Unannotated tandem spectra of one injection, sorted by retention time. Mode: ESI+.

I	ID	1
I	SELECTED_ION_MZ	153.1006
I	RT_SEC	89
#mz;Intensity
111.0099;12
123.0922;6
124.0950;10
134.9390;7
136.0984;11
141.9670;9
153.1040;100

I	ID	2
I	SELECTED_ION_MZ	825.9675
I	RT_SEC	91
#mz;Intensity
175.9902;6
203.9102;7
226.9248;6
228.9253;7
245.8892;7
247.9010;13
257.9381;6
263.8640;6
336.8847;6
373.0594;10
447.9384;8
470.9101;6
472.8587;7
486.0112;6
553.9319;8
581.9152;6
616.5497;6
693.8908;8
694.9487;8
822.0047;7
823.0370;11
825.9608;100

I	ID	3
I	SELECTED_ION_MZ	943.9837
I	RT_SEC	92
#mz;Intensity
197.1195;18
220.1100;17
223.1057;20
298.8221;11
328.7549;26
418.9466;19
421.8265;8
482.7619;5
541.7528;8
544.5896;15
550.4258;11
557.1469;8
565.9704;13
682.0482;15
691.1898;15
788.6200;11
789.9220;8
836.6008;10
868.7553;6
901.9869;11
927.1124;6
943.9852;100

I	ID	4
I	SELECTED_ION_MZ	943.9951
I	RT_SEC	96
#mz;Intensity
233.1281;11
307.9405;10
351.1225;6
395.8703;12
432.0701;10
461.0301;9
480.8506;8
486.9540;15
558.8800;10
596.7187;8
603.1047;5
657.8465;6
663.2609;12
686.7675;6
707.9137;8
730.8986;8
765.5360;9
789.8915;17
851.0781;7
882.0726;6
912.6747;10
943.9911;100

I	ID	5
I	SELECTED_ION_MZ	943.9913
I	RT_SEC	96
#mz;Intensity
186.0799;16
233.1001;26
267.0983;16
348.7339;15
367.9059;17
414.3470;5
446.9567;24
447.7875;10
480.0996;15
498.5050;16
503.0923;15
520.1130;7
545.9421;12
552.9412;13
657.3566;7
688.6848;14
822.0401;10
830.7473;17
901.9426;14
902.0384;8
902.7164;12
944.0005;100

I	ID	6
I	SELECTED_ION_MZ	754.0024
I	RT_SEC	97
#mz;Intensity
162.9528;16
233.1292;13
244.8790;17
245.8930;14
254.9773;14
274.9260;16
299.8933;15
315.8828;15
317.9019;16
355.8988;15
382.0963;14
467.9219;14
489.9412;18
511.0627;16
539.9614;14
579.9378;40
580.9503;13
656.9542;19
711.9459;100
712.9452;14
713.9533;55
753.9924;34

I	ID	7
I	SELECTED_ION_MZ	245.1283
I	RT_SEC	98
#mz;Intensity
97.9955;12
120.0793;8
133.9629;11
185.0751;21
185.1269;3
186.0070;12
193.1301;12
211.1721;11
227.1655;18
229.1715;12
245.1268;100

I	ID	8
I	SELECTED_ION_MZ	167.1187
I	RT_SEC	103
#mz;Intensity
84.9586;22
108.0461;10
120.0576;14
125.9853;10
143.9907;6
162.0087;19
163.0472;3
167.1179;100

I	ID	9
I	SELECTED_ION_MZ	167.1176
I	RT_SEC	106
#mz;Intensity
84.9477;13
91.0403;21
97.9891;19
139.1097;20
144.0014;20
161.9892;5
162.0099;24
167.1185;100

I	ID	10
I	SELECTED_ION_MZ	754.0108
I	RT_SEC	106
#mz;Intensity
195.1011;22
205.0714;19
211.1503;14
219.1158;16
246.0602;18
263.8959;15
320.9186;19
341.9013;16
346.8079;13
370.0806;12
377.9303;13
404.2401;18
404.7349;21
432.1394;12
469.9175;13
523.9306;13
539.9212;18
572.0458;11
671.0703;15
711.9631;100
713.9617;36
754.0032;18

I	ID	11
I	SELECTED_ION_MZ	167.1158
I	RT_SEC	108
#mz;Intensity
84.9641;21
120.0730;12
120.9623;18
121.0886;11
123.0908;14
137.1044;11
143.9837;8
162.0076;5
165.0255;11
167.1187;100

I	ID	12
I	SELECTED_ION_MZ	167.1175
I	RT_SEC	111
#mz;Intensity
109.9536;10
116.9681;10
122.0561;9
125.9627;9
143.9870;7
151.0962;12
162.0049;26
163.0120;9
167.1178;100

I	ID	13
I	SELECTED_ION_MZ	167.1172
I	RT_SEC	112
#mz;Intensity
102.9499;3
103.1393;3
115.9991;8
123.0853;9
125.0678;13
143.9638;5
143.9960;30
149.0688;11
162.0017;19
167.1184;100

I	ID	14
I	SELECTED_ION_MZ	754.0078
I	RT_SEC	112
#mz;Intensity
219.1113;17
232.9242;12
248.9249;12
299.9375;12
315.9016;19
325.9793;14
335.9045;13
337.9459;19
338.0475;13
429.9115;12
467.8868;10
468.8916;12
581.8892;18
581.9350;14
675.0355;10
711.8616;13
711.9619;100
712.9543;27
713.9618;18
716.4705;12
751.8884;11
754.0040;57

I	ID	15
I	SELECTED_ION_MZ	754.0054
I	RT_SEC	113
#mz;Intensity
175.9475;16
201.9248;20
227.9262;25
228.9128;17
261.9048;34
262.8989;15
267.1185;17
276.0909;16
315.8850;34
344.9071;16
378.8811;20
392.8762;17
468.9440;17
561.9501;20
579.9415;40
622.0248;16
698.9572;19
711.8314;19
711.9620;100
712.9584;22
713.8581;27
713.9481;93

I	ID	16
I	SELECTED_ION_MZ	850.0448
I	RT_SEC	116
#mz;Intensity
237.9684;4
243.9366;4
245.9379;5
299.9196;8
317.9304;5
319.9356;5
348.0004;4
431.9525;4
441.9775;4
460.9692;4
543.9509;6
563.9421;6
563.9819;4
583.9721;7
655.9707;4
675.9550;8
676.9929;4
807.8340;4
807.9991;100
808.9934;25
810.0141;4
850.0441;26

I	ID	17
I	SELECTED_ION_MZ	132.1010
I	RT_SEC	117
#mz;Intensity
86.0957;11
92.9506;3
132.0982;100

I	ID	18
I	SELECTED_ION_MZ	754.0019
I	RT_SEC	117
#mz;Intensity
229.9156;7
232.9099;13
272.9147;9
292.9499;12
401.0436;7
421.1768;8
431.9439;10
449.8600;6
465.9193;6
467.8607;7
467.9174;16
487.8855;9
546.2089;7
558.8651;7
655.9697;6
695.9388;7
711.8488;7
711.9451;100
712.9331;20
713.9330;18
714.0072;14
714.6833;12

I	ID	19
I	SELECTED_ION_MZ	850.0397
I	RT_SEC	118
#mz;Intensity
77.9114;4
187.9888;4
226.9046;5
227.9202;5
228.9035;4
245.9265;6
269.9223;4
299.9222;5
319.9272;8
339.9525;3
342.9192;3
348.0010;5
359.9296;3
361.9377;5
451.9545;3
543.9390;4
563.9788;5
675.9639;11
807.9824;100
808.9808;16
809.9880;4
850.0419;30

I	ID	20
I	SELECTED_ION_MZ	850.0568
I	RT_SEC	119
#mz;Intensity
129.8816;5
156.0007;4
197.1286;5
228.8949;4
299.9233;7
319.9056;5
319.9247;5
320.9080;6
368.9781;4
391.9177;6
431.9512;7
451.9579;6
543.9665;7
563.9660;4
583.9731;6
655.9766;9
675.9717;15
807.9079;12
807.9876;100
808.9944;29
810.0018;10
850.0493;43

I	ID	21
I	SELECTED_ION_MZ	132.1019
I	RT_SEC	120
#mz;Intensity
86.0981;20
90.9667;12
132.1048;100

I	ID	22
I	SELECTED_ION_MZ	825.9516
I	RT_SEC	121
#mz;Intensity
220.1055;8
245.8858;13
247.8819;10
252.0538;11
265.8978;14
274.8302;12
291.9354;9
299.9246;10
304.8075;9
315.9240;14
319.8881;13
357.9231;14
448.7167;13
469.8744;12
581.9542;9
583.9111;8
684.0244;12
693.9408;12
821.9499;11
822.0554;8
823.9865;8
825.9606;100

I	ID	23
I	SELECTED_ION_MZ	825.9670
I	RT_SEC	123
#mz;Intensity
240.7903;13
243.8958;13
245.8906;24
263.9089;23
265.8925;28
266.8851;36
287.8995;16
299.9281;13
319.9395;17
335.9032;16
337.9088;14
356.8886;18
422.9416;18
451.9008;17
460.8895;15
524.8794;17
563.9034;22
581.9125;13
693.9409;37
710.1379;15
823.0267;15
825.9667;100

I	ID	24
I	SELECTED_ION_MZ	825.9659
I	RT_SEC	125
#mz;Intensity
245.9378;8
247.8938;12
263.8933;16
270.8641;8
299.9221;8
337.7543;8
358.8575;9
361.9386;10
377.7449;8
390.7450;10
449.9026;9
465.1434;12
469.9267;17
470.9214;8
538.9398;8
560.7747;9
561.9266;8
563.9080;8
581.9495;16
693.9761;9
711.9371;8
825.9676;100

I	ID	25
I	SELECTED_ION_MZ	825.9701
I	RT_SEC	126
#mz;Intensity
175.9808;15
180.9345;11
238.9563;14
245.8989;11
327.0118;15
331.0737;16
357.9070;13
371.9690;13
377.8742;12
401.9079;15
421.9959;12
431.0215;11
471.9261;16
533.9467;12
556.9942;18
581.9266;14
581.9499;14
612.1752;11
689.9858;11
753.9919;12
822.9381;11
825.9634;100

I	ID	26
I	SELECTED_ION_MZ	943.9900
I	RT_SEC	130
#mz;Intensity
253.0776;12
316.8629;6
324.9539;14
380.9321;11
398.0961;14
424.4615;20
450.8042;18
451.8022;13
480.4690;15
483.3082;11
494.9446;12
534.9466;11
625.2900;13
690.0260;28
694.7371;7
726.6199;19
733.1338;15
749.1937;7
802.7792;11
868.7869;14
901.8744;12
943.9828;100

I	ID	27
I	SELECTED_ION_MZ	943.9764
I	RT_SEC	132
#mz;Intensity
219.1078;12
233.1222;12
234.1284;15
283.2166;17
339.9312;10
347.0247;9
389.9393;17
489.9036;13
566.9089;13
614.7350;10
677.9717;11
683.9080;8
688.7120;12
755.7237;8
759.2309;22
792.9740;12
802.0386;12
828.9925;8
839.5733;8
902.0162;13
931.4428;8
943.9855;100

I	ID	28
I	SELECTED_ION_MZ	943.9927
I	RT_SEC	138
#mz;Intensity
220.1142;7
251.0850;6
283.1667;14
317.1039;10
336.9633;7
400.0005;13
413.8986;11
421.0677;16
429.2439;13
481.0039;26
491.3149;12
496.7991;10
522.8343;10
554.1971;6
593.9624;11
601.7691;6
639.9840;18
693.0681;12
754.9630;7
769.9211;14
902.9765;15
943.9943;100

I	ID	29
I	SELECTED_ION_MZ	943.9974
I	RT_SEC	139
#mz;Intensity
197.1166;81
291.0474;100
332.9605;44
349.2582;80
356.8190;39
434.9768;44
447.1827;44
451.8250;55
488.9302;44
521.9592;44
538.8970;75
613.9642;48
657.9722;39
666.9517;23
678.8707;34
703.6637;75
748.1505;47
756.8045;50
851.5280;48
862.4619;37
866.3464;45
940.6918;30

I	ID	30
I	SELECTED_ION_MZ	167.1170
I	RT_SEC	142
#mz;Intensity
84.9585;49
102.9716;17
120.9820;19
125.9816;12
139.1229;35
149.0208;18
162.0048;32
164.0142;6
167.1166;100

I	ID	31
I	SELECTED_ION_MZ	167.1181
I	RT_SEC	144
#mz;Intensity
84.9598;58
102.9718;15
105.0384;19
106.0176;18
123.0876;18
125.9862;11
126.0490;25
134.0083;8
139.1138;16
143.9889;4
161.9911;28
162.9766;12
167.1159;100

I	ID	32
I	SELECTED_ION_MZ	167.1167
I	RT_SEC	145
#mz;Intensity
84.9593;24
102.9713;19
120.0614;13
120.0823;11
126.0573;16
143.9953;13
149.0855;13
159.0652;5
167.1163;100

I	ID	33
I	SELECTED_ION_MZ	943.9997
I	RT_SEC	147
#mz;Intensity
211.1559;19
357.9767;13
359.9608;9
388.1726;6
424.9034;15
549.8867;16
556.0219;10
594.1229;20
673.7584;16
677.8318;15
696.7119;20
709.6564;38
716.0193;22
748.7509;5
789.5938;10
798.7973;13
940.9526;23
943.9908;100

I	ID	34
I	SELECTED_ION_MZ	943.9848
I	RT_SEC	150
#mz;Intensity
106.0205;20
269.1081;11
315.9475;13
330.9879;8
335.8671;9
359.2519;7
361.0680;9
399.3574;4
469.9486;5
477.8247;11
495.0809;5
506.8934;11
551.6429;18
556.9368;9
686.6429;5
698.5414;8
705.9080;10
715.6590;11
732.1725;9
752.1765;9
787.9214;3
943.9802;100

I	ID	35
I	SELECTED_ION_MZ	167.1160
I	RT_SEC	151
#mz;Intensity
84.9512;11
84.9677;17
97.0774;5
121.9297;13
138.0640;15
143.9690;13
143.9981;16
167.1198;100

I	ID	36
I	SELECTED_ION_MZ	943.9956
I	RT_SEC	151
#mz;Intensity
202.8377;100
305.8891;33
319.2178;11
360.7420;22
416.2369;22
489.8582;24
495.1212;25
506.0240;37
508.8899;29
540.1211;7
552.8735;22
555.0244;24
585.0781;20
644.0072;16
944.0068;89

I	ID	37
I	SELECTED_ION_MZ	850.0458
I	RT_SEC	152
#mz;Intensity
236.9648;5
245.9248;5
248.9179;7
317.9095;6
324.9234;5
344.9385;4
359.9463;7
431.9585;4
440.0139;5
460.9924;5
523.9433;5
543.9594;5
563.9689;12
655.9709;8
656.9839;5
675.9701;15
696.0126;5
807.8584;4
807.9976;100
808.9899;18
810.0161;5
850.0524;50

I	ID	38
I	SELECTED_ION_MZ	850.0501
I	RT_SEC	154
#mz;Intensity
169.8885;3
175.9909;3
182.9586;3
245.9421;4
248.9117;6
279.1412;3
388.9919;6
429.9540;3
446.1140;4
460.0057;3
543.9511;4
563.9340;4
583.9653;6
654.1299;3
655.9429;4
655.9915;4
656.9161;3
675.9755;18
807.8306;5
807.9943;100
809.0067;14
809.9922;5

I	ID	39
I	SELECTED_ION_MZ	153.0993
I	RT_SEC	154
#mz;Intensity
135.0867;100

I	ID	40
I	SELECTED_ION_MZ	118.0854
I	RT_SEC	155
#mz;Intensity
75.0240;8
118.0865;100

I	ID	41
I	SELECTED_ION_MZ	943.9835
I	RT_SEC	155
#mz;Intensity
186.1190;66
220.1060;82
230.1138;55
234.1242;79
310.1086;79
353.3914;48
393.0678;82
424.0311;45
424.4901;69
431.1103;61
441.3144;45
453.8665;48
498.9182;71
517.1779;56
568.9180;60
591.8005;100
658.0096;58
677.9528;77
687.4269;65
762.2542;61
846.5481;45
940.4905;58

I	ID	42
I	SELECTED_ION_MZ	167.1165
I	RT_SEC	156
#mz;Intensity
84.9583;35
120.0774;12
124.0938;19
125.9852;17
161.9944;22
162.0137;15
167.1170;100

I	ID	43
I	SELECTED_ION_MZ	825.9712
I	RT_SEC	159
#mz;Intensity
197.1323;14
229.9092;23
231.9099;14
243.8968;20
247.9400;19
263.8781;15
263.9117;14
267.0174;17
267.1102;14
306.0105;17
337.8999;27
348.9853;16
355.8826;13
394.6838;17
431.4685;14
433.9696;14
497.9288;14
581.9290;38
693.9092;14
821.9810;19
822.0272;21
825.9617;100

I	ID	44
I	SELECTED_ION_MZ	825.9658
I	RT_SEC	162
#mz;Intensity
126.0457;8
238.9586;11
241.0686;10
245.8849;16
263.8967;14
272.9325;7
309.8049;9
324.9194;11
376.9179;9
397.1865;10
435.9693;9
466.9641;8
509.2161;7
522.7386;7
579.9205;11
612.9564;7
634.1367;9
709.0110;9
711.9421;9
783.8898;8
821.5943;11
825.9742;100

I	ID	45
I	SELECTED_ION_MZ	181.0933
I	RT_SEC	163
#mz;Intensity
79.8996;9
97.0770;28
112.0769;34
134.9302;21
159.9687;36
177.9813;33
181.0943;100

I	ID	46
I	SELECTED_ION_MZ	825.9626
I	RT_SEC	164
#mz;Intensity
233.1186;87
247.8888;100
253.0100;56
266.8534;49
277.9603;48
292.9069;81
297.9313;49
319.9285;68
347.0208;77
387.0834;82
396.9222;70
418.7026;69
440.8471;60
470.9043;53
561.9189;71
615.1495;70
677.9436;57
682.1815;58
685.6292;60
693.9050;68
728.2314;82
807.9861;62

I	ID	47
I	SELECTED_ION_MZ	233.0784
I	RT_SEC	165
#mz;Intensity
218.1097;16
233.0786;100

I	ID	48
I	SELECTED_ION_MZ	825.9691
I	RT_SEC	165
#mz;Intensity
110.0718;10
219.1189;13
245.8855;9
263.9067;13
310.7729;9
322.8436;8
396.9286;11
420.8962;10
425.1862;9
491.1739;8
561.9208;14
565.9834;11
571.1018;10
581.8669;9
581.9341;8
612.0057;10
693.9069;9
695.9203;21
711.9609;19
819.0341;8
822.0582;12
825.9695;100

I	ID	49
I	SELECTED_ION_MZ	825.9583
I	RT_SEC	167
#mz;Intensity
102.0517;11
233.1296;11
241.0646;10
244.8912;13
247.8782;9
252.9243;12
265.8893;10
328.6950;9
337.8994;10
343.9625;8
370.9356;9
412.7354;8
423.1717;8
443.1084;16
470.9030;12
492.6940;10
581.9346;11
583.9178;9
655.3622;8
693.9365;19
798.6465;10
825.9593;100

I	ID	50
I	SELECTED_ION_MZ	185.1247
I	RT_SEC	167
#mz;Intensity
161.9639;80
163.1178;85
163.9005;22
175.0796;83
181.1254;100

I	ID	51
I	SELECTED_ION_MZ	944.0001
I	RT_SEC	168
#mz;Intensity
233.0581;42
233.1330;85
251.0825;98
292.7966;79
410.1452;77
415.9698;57
430.9541;57
455.9063;94
464.6961;75
475.0090;75
486.1886;47
530.0250;51
545.9647;62
565.9589;100
571.8862;74
584.8795;49
613.0530;64
700.1912;85
748.8396;42
757.1315;57
768.8446;66
881.9973;62

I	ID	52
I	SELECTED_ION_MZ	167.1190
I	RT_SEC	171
#mz;Intensity
120.0779;12
124.0833;18
140.0309;9
143.9963;21
162.0039;19
167.1174;100

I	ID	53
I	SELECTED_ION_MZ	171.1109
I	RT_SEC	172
#mz;Intensity
169.9720;12
170.0876;20
171.0730;14
171.1142;100

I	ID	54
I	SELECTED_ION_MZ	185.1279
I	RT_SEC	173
#mz;Intensity
127.0975;9
127.9248;10
156.0944;13
160.9649;4
161.9603;10
163.1106;32
164.1212;11
179.9813;7
185.1258;100

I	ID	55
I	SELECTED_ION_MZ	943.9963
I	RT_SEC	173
#mz;Intensity
100.1058;75
233.1354;49
235.1386;67
254.0894;94
349.8551;69
359.9503;100
386.7129;90
442.7496;45
453.9327;63
457.9999;67
463.8153;66
493.7630;48
495.4157;54
533.1435;45
542.8389;69
594.6564;72
698.0087;69
745.2892;43
791.0214;43
822.3665;55
853.6699;57
915.7670;48

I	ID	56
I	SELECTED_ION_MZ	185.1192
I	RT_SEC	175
#mz;Intensity
127.0999;24
131.9692;14
139.1147;14
140.9995;13
149.9897;7
156.9381;20
162.0101;22
163.1208;44
175.0797;7
185.1199;100

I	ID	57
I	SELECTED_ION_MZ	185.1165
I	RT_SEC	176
#mz;Intensity
97.9682;7
127.0932;15
143.9599;13
149.0732;13
157.1271;10
163.1078;21
167.1466;9
181.0145;14
181.1186;8
181.9785;9
185.1181;100

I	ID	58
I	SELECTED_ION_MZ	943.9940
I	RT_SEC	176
#mz;Intensity
219.1092;86
233.1199;100
249.0725;48
294.6991;66
330.8701;64
387.9678;61
423.9897;45
494.8064;40
498.8543;57
502.9199;48
517.1285;51
543.3691;74
594.6216;69
632.8246;49
703.6585;43
713.8293;56
779.3306;63
790.0088;65
879.8821;55
886.7021;50
902.4704;48
922.7173;49

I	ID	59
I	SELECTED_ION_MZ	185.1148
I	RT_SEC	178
#mz;Intensity
124.0395;100
143.0785;68
161.9538;58
163.0908;60
169.0574;53
181.1294;54

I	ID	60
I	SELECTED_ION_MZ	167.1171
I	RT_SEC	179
#mz;Intensity
84.9581;61
107.0825;6
109.1037;26
125.0685;26
125.9840;25
162.0056;26
167.1153;100

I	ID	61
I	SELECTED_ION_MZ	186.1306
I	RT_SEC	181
#mz;Intensity
114.0835;67
161.9361;57
164.0683;42
181.1082;100
181.1276;72

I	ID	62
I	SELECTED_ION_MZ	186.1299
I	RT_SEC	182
#mz;Intensity
97.0680;44
123.1208;39
127.0944;35
143.0862;16
143.9927;39
163.0031;34
163.1130;80
164.1172;38
168.0992;44
169.1492;34
171.0901;17
181.1210;100
186.1314;39

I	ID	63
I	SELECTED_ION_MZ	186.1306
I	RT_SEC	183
#mz;Intensity
111.0480;21
113.0652;36
140.9901;12
143.9887;13
163.1129;18
167.1136;15
169.1225;14
180.0223;17
181.1231;30
186.1322;100

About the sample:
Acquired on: maXis
Study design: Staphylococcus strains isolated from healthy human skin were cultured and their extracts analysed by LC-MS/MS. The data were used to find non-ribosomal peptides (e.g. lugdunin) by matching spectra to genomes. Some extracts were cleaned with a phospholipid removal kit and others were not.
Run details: run type: blank
Project: Staphylococcus healthy skin isolates
Repository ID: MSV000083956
